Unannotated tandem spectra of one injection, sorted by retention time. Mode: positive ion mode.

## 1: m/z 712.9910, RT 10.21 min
mz,intensity
117.0933,12
157.1253,19
158.9662,11
175.1374,13
226.9534,13
438.2856,11
467.3187,18
554.3835,15
692.4662,12
699.4833,14
699.7284,15
709.4832,53
709.7422,99
709.9902,100
710.2353,66
710.4943,70
710.7316,19
711.4852,22

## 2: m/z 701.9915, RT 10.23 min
mz,intensity
87.0497,8
99.0858,9
115.0798,9
117.0971,11
133.0896,13
158.9683,21
226.9550,49
438.2910,11
621.4220,10
688.4668,12
698.4513,39
698.9688,56
699.2247,64
699.4749,100
699.7283,41
699.9810,45
700.2244,12
700.4844,23

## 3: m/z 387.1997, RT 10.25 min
mz,intensity
90.9815,9
184.8933,6
283.1570,11
341.1947,18
342.2028,9
385.2555,18
387.2018,100

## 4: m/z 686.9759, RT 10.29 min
mz,intensity
117.0954,82
216.9254,60
218.9253,62
373.2379,59
409.2697,87
424.2738,65
438.2962,88
467.3204,66
525.3466,87
554.3730,75
569.3814,73
583.3835,86
667.1122,62
667.4578,100
667.7892,58
679.4626,100
683.9483,55
684.4556,57

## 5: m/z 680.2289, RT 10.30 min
mz,intensity
175.1363,10
380.2480,16
447.2932,12
467.3096,11
496.3319,16
525.3541,10
554.3718,12
583.3956,10
666.4464,12
676.9597,29
677.2140,52
677.4105,100
677.4578,70
677.7084,80
677.9556,51
678.2102,47
678.4111,35
678.4572,24

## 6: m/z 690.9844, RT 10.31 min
mz,intensity
117.0950,15
216.9245,31
226.9552,21
409.2747,17
467.3095,12
467.8141,10
518.3439,14
554.3730,24
583.3925,13
667.4534,16
667.7935,10
677.4630,13
687.9708,93
688.2171,100
688.4706,97
688.7201,90
688.9735,36
689.4528,20

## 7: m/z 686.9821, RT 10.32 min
mz,intensity
87.0467,76
99.0855,93
108.0906,72
175.1371,60
216.9249,100
409.7727,63
431.2937,66
433.2811,73
438.2930,62
447.2902,62
460.2948,67
496.3254,97
505.3355,59
554.3759,70
666.4435,63
666.9589,71
667.4512,91
667.7914,62

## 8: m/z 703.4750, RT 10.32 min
mz,intensity
117.0938,16
158.9689,15
175.1363,15
226.9544,76
388.2408,12
409.2672,16
467.3073,17
554.3738,21
554.8730,14
583.3969,18
612.4266,12
670.4568,13
688.2145,12
699.9780,42
700.4745,19
700.9648,14
701.4814,20
703.4787,100

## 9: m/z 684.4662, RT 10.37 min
mz,intensity
87.0499,12
117.0966,12
157.1262,12
175.1385,10
200.1290,9
226.9544,18
389.2535,9
409.2708,10
417.2475,9
424.2717,9
467.3187,9
511.3356,9
680.9691,100
681.2162,80
681.4616,93
681.7164,27
681.9643,27
682.1371,14

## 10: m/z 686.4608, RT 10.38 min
mz,intensity
87.0492,24
117.0961,6
157.1273,9
158.9670,6
175.1362,7
226.9526,7
366.2314,7
438.2921,12
453.2963,7
467.3097,13
489.3326,7
525.3535,14
554.3676,6
612.4200,6
641.4389,7
668.1275,6
670.7920,6
686.4566,100

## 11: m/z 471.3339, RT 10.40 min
mz,intensity
132.9947,5
468.3170,8
469.3820,7
471.3311,100

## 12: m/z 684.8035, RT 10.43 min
mz,intensity
87.0495,45
157.1254,13
175.1333,15
186.1281,16
409.2705,15
429.2850,11
447.2900,11
467.3183,14
525.3544,17
583.3945,16
641.4530,13
671.1015,17
681.2154,100
681.4653,94
681.7190,78
681.9673,33
682.2179,13
682.4653,13

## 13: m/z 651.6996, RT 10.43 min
mz,intensity
117.0956,6
158.9664,6
226.9562,9
380.2441,6
389.2552,6
409.2728,8
438.2899,9
447.2962,7
467.3079,12
496.3350,14
525.3569,11
554.3762,12
583.3956,12
583.8957,7
648.0983,7
648.4313,9
649.4359,13
651.6964,100

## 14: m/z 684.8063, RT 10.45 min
mz,intensity
87.0503,33
117.0955,26
175.1381,12
216.9288,11
226.9526,14
409.2681,11
467.3121,11
475.2905,15
525.3496,10
666.4534,11
670.4562,12
670.7816,11
680.9656,18
681.2142,100
681.4694,79
681.7125,51
681.9658,39
682.2141,11

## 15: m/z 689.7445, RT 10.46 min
mz,intensity
117.0951,8
226.9527,8
409.2679,9
438.2843,7
467.3130,8
525.3562,7
554.3748,8
612.4191,7
671.4528,6
686.1227,45
686.4581,86
686.7958,100
687.1319,70
687.4742,44
687.8030,13
687.9736,31
688.1446,6
688.2245,51

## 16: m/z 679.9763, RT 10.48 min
mz,intensity
87.0488,10
117.0964,12
175.1381,13
233.1734,9
438.2946,11
467.3116,12
467.8210,10
496.3294,11
525.3519,10
583.3843,11
627.4205,10
676.9645,63
677.2125,71
677.4143,71
677.4626,100
677.7119,53
677.9655,37
678.4119,37

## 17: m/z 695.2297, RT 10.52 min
mz,intensity
117.0967,8
175.1364,11
216.9265,14
226.9544,20
438.2954,6
496.3340,11
525.3534,15
612.4186,6
679.4581,6
680.9583,7
681.2118,9
691.9698,46
692.2184,100
692.4679,79
692.7184,49
692.9773,18
693.2251,7
695.2288,57

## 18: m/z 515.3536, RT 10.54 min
mz,intensity
107.9720,6
158.9690,16
176.0680,14
513.4033,5
515.3569,100

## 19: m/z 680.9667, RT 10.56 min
mz,intensity
117.0951,15
157.1244,9
175.1387,8
226.9536,10
233.1771,8
380.2498,12
409.2702,9
447.2956,10
525.3486,13
677.2097,9
677.4105,38
677.4578,45
677.7142,21
677.9691,19
678.2197,12
678.4171,29
679.4503,13
680.9676,100

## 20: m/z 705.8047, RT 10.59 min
mz,intensity
87.0491,22
158.9695,13
175.1369,7
226.9554,30
362.9276,8
380.2509,8
417.2537,8
467.3103,9
583.3934,7
692.2167,12
692.4762,8
702.4825,12
702.9767,49
703.2295,60
703.4797,40
703.7284,23
703.9747,11
705.8049,100

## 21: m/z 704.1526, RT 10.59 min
mz,intensity
87.0496,47
90.9831,13
117.0962,17
175.1366,19
203.1339,18
226.9542,100
362.9316,12
380.2515,16
389.2598,12
438.2987,20
438.7978,13
496.3326,20
525.3442,19
621.4097,15
641.4387,13
701.4999,16
701.8061,13
702.4835,30

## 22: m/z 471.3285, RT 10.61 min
mz,intensity
132.9901,6
135.0054,6
469.3857,5
471.3313,100

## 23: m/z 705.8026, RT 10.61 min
mz,intensity
87.0500,25
158.9673,7
203.1294,7
226.9542,23
496.3289,7
533.3274,6
690.4639,6
691.9658,6
692.2098,6
702.4693,6
702.7326,7
702.9702,21
703.2274,31
703.4755,31
703.7250,16
703.9778,8
704.2332,6
705.8029,100

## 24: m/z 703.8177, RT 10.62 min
mz,intensity
87.0493,45
99.0862,11
117.0953,20
158.9665,26
175.1380,21
200.1243,15
203.1346,18
226.9544,100
389.2577,14
409.2719,15
467.8063,12
496.3311,21
525.3505,11
554.3721,20
690.1282,22
690.4790,12
692.2231,13
700.4851,13

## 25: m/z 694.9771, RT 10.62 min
mz,intensity
216.9271,21
226.9550,24
380.2426,11
467.3169,10
525.3495,14
563.3710,10
583.3970,9
612.4144,13
621.4152,10
641.4370,12
681.2201,9
691.4604,14
691.9681,78
692.2225,100
692.4716,83
692.7198,57
692.9714,26
694.9812,50

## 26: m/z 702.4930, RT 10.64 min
mz,intensity
87.0494,49
99.0859,12
158.9669,20
175.1355,17
200.1249,19
203.1310,24
226.9551,100
409.2680,12
438.2947,12
467.3077,13
525.3538,22
533.3313,13
698.9616,47
699.2268,19
699.4650,70
699.9765,41
700.4763,14
702.4825,13

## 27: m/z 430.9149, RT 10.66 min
mz,intensity
90.9825,99
158.9675,100
162.0553,9
176.0687,5
226.9550,51
428.3059,34
429.2353,5
429.2868,49

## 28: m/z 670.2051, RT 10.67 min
mz,intensity
87.0486,11
158.9683,8
175.1386,8
226.9549,18
417.2636,7
438.2910,9
467.3073,11
468.3127,7
505.3366,10
666.4549,15
666.7116,40
666.7659,14
666.9603,20
667.1182,13
667.2227,11
667.4443,17
667.7942,10
670.2040,100

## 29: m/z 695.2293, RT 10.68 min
mz,intensity
216.9239,24
226.9535,31
438.2930,19
447.2963,11
467.3146,12
496.8301,12
525.3502,16
554.3729,13
583.3895,14
583.8960,12
612.4130,11
691.9702,58
692.2197,97
692.4707,86
692.7213,55
692.9714,26
693.2091,12
695.2285,100

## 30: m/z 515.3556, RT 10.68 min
mz,intensity
158.9690,8
176.0691,11
226.9561,6
469.3108,6
513.4189,4
515.3561,100

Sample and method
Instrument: impact
Run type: blank
Method: LC-MS C18 positive ESI, maXis Impact
